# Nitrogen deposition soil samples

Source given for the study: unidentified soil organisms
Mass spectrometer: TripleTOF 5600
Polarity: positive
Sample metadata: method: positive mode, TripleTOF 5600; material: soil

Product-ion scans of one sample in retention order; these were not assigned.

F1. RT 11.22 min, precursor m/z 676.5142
106.074 [1]  132.098 [2]  136.062 [50]  296.213 [1]  358.298 [2]  359.304 [2]  363.247 [2]  535.490 [2]  641.543 [2]  641.590 [9]  657.308 [3]  676.517 [100]

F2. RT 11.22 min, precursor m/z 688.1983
136.062 [6]  268.995 [6]  326.977 [6]  341.022 [8]  342.014 [9]  343.018 [27]  344.016 [9]  345.017 [11]  355.072 [5]  357.069 [9]  358.072 [10]  384.334 [5]  431.079 [18]  432.091 [10]  433.088 [8]  670.613 [21]  671.627 [18]  688.200 [100]

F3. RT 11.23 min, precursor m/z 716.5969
358.313 [95]  375.328 [31]  382.320 [57]  384.322 [58]  386.331 [46]  401.354 [79]  403.378 [47]  536.532 [37]  639.573 [100]  657.591 [68]  663.593 [76]  667.622 [76]  680.558 [38]  680.611 [57]  680.631 [54]  681.585 [69]  698.625 [50]  699.611 [54]

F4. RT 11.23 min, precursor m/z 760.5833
184.073 [8]  355.303 [3]  367.301 [2]  384.326 [36]  386.342 [1]  401.353 [30]  563.506 [3]  665.596 [100]  683.604 [20]  701.618 [48]  760.582 [15]

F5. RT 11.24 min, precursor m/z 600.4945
81.070 [3]  95.087 [5]  97.103 [3]  101.059 [3]  105.070 [7]  161.130 [8]  165.165 [2]  278.280 [27]  279.269 [11]  296.289 [38]  397.377 [60]  409.377 [3]  564.512 [8]  564.544 [4]  565.514 [4]  582.540 [100]  583.543 [8]  600.498 [12]

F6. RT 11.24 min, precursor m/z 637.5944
100.112 [11]  334.242 [26]  338.337 [8]  352.248 [13]  352.261 [6]  355.366 [37]  364.376 [4]  381.371 [29]  556.512 [5]  569.432 [16]  569.449 [7]  569.469 [16]  584.461 [6]  584.480 [6]  602.489 [41]  619.604 [100]  619.637 [41]  620.490 [78]

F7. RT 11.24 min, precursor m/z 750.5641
386.328 [2]  479.364 [3]  595.502 [6]  595.529 [34]  595.556 [9]  614.499 [3]  665.450 [3]  667.604 [9]  669.582 [16]  669.633 [6]  690.544 [10]  690.595 [5]  691.561 [25]  715.579 [2]  732.529 [4]  733.590 [3]  733.633 [8]  750.558 [100]

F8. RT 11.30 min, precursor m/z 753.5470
273.198 [2]  291.185 [1]  309.204 [3]  363.281 [4]  386.341 [2]  408.378 [2]  412.438 [3]  439.381 [1]  560.499 [2]  667.610 [4]  676.667 [7]  682.653 [3]  718.664 [3]  735.511 [2]  735.594 [1]  736.625 [4]  736.704 [1]  753.555 [100]

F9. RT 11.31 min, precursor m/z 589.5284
57.073 [3]  67.054 [3]  80.050 [48]  89.056 [2]  133.088 [7]  291.229 [6]  308.296 [22]  373.179 [7]  395.165 [10]  571.460 [17]  573.286 [84]  589.528 [100]

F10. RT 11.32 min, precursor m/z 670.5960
108.079 [6]  155.144 [5]  278.254 [8]  346.316 [5]  386.331 [11]  387.346 [15]  388.360 [9]  397.314 [5]  404.369 [19]  425.325 [8]  523.468 [10]  586.532 [6]  591.494 [14]  616.596 [6]  634.581 [50]  652.587 [80]  652.626 [14]  670.600 [100]

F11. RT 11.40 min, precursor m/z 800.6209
184.071 [11]  339.292 [20]  384.325 [35]  401.355 [40]  442.407 [5]  523.448 [4]  523.476 [24]  603.532 [7]  603.554 [5]  665.585 [100]  683.587 [11]  683.615 [4]  683.626 [7]  701.625 [71]  741.665 [6]  792.568 [7]  792.598 [6]  800.612 [44]

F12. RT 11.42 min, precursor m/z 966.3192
267.000 [17]  281.052 [29]  304.304 [16]  341.021 [38]  355.068 [66]  371.097 [36]  383.398 [6]  429.086 [100]  445.116 [6]  489.063 [10]  519.149 [3]  646.622 [4]  647.637 [13]  648.624 [12]  665.616 [4]  948.889 [9]  948.928 [9]  966.318 [99]

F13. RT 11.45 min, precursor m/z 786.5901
86.098 [22]  102.130 [45]  107.088 [11]  122.098 [55]  184.070 [100]  184.082 [50]  355.313 [40]  396.190 [11]  401.340 [32]  405.389 [21]  442.418 [78]  668.620 [27]  690.511 [42]  690.536 [42]  690.548 [28]  701.479 [56]

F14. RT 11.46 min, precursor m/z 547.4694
291.235 [2]  530.375 [6]  547.465 [100]

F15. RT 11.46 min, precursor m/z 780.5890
100.119 [6]  381.382 [29]  382.392 [3]  383.412 [8]  408.230 [7]  409.385 [5]  498.332 [4]  645.623 [62]  645.659 [2]  647.632 [3]  647.663 [4]  663.635 [24]  665.609 [2]  681.643 [100]  695.466 [9]  723.599 [2]  723.637 [9]  762.650 [5]

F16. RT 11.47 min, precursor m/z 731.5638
195.032 [4]  384.326 [16]  385.329 [19]  386.345 [17]  387.346 [24]  401.347 [8]  402.355 [16]  403.368 [9]  404.369 [13]  431.395 [6]  432.394 [4]  667.618 [8]  668.616 [100]  686.625 [40]  695.632 [8]  696.638 [22]  714.665 [4]  731.560 [6]

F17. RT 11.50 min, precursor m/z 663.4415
100.111 [11]  364.360 [13]  381.377 [17]  381.400 [3]  383.152 [10]  383.397 [16]  495.260 [13]  551.331 [19]  551.354 [6]  562.497 [6]  607.377 [10]  607.403 [16]  628.552 [3]  645.612 [49]  645.641 [100]  663.446 [77]

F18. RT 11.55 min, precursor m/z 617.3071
282.281 [4]  557.256 [5]  617.306 [100]

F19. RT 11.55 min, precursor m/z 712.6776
133.048 [19]  365.351 [27]  381.373 [37]  384.325 [26]  423.354 [16]  431.406 [16]  482.445 [29]  482.470 [13]  523.477 [13]  640.590 [19]  645.611 [24]  645.641 [36]  649.639 [100]  653.581 [15]  667.654 [77]  694.601 [15]  694.635 [30]  695.591 [48]

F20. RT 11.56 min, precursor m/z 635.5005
89.060 [1]  95.085 [1]  97.100 [4]  133.081 [4]  334.244 [26]  352.257 [27]  353.242 [4]  600.470 [62]  617.582 [12]  618.436 [21]  618.479 [100]

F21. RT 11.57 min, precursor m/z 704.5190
384.335 [8]  385.328 [18]  386.335 [27]  387.343 [26]  388.346 [18]  401.348 [5]  402.352 [17]  403.361 [22]  404.366 [15]  405.377 [7]  575.496 [8]  641.571 [5]  667.605 [5]  668.610 [62]  669.614 [100]  686.609 [16]  687.631 [34]  704.518 [15]

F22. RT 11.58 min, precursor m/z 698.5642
80.051 [6]  332.292 [10]  332.307 [10]  339.250 [6]  374.339 [15]  374.369 [6]  381.294 [8]  416.388 [74]  618.521 [6]  618.547 [14]  619.517 [100]  662.579 [6]  662.598 [14]  663.586 [8]  680.570 [6]  680.601 [14]  680.626 [13]  698.574 [20]

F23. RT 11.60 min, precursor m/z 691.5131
107.083 [1]  110.036 [2]  151.061 [100]  606.537 [2]  691.513 [50]

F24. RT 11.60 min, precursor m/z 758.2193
73.049 [5]  74.099 [3]  147.064 [9]  207.032 [4]  221.084 [12]  266.994 [8]  281.050 [52]  326.969 [7]  341.017 [29]  355.070 [18]  414.373 [3]  415.031 [16]  429.089 [29]  503.108 [24]  685.623 [5]  691.598 [3]  695.641 [4]  758.217 [100]

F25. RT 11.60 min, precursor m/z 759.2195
147.065 [8]  207.030 [3]  221.086 [10]  222.088 [6]  266.997 [7]  281.050 [33]  282.050 [20]  326.962 [7]  327.964 [9]  341.018 [16]  342.012 [9]  355.069 [6]  416.036 [8]  429.092 [10]  430.090 [12]  503.101 [6]  504.109 [19]  759.221 [100]

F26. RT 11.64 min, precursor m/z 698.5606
80.052 [7]  243.213 [7]  260.246 [11]  278.245 [8]  332.293 [8]  374.344 [15]  381.286 [7]  416.391 [40]  425.340 [12]  509.496 [23]  578.547 [8]  618.539 [35]  619.518 [60]  644.602 [15]  662.609 [100]  663.573 [19]  680.583 [27]  680.610 [68]

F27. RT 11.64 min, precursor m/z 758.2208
73.049 [3]  147.066 [8]  207.033 [4]  221.084 [10]  267.002 [3]  281.051 [52]  295.102 [2]  299.066 [1]  324.985 [1]  326.966 [5]  341.019 [26]  355.070 [13]  400.985 [1]  415.037 [15]  429.089 [22]  475.001 [1]  503.107 [25]  758.219 [100]

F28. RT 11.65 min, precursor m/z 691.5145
151.061 [100]  606.528 [3]  691.508 [77]

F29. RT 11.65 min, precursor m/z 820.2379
80.051 [100]  120.102 [3]  136.112 [2]  151.064 [29]  157.123 [5]  296.207 [7]  373.196 [12]  384.338 [13]  457.368 [3]  667.612 [33]  685.614 [11]  691.594 [7]  735.628 [35]  735.678 [8]

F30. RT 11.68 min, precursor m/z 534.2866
60.084 [16]  74.098 [2]  80.051 [3]  107.049 [9]  111.048 [18]  155.069 [21]  155.081 [4]  173.080 [99]  517.221 [100]  517.254 [19]
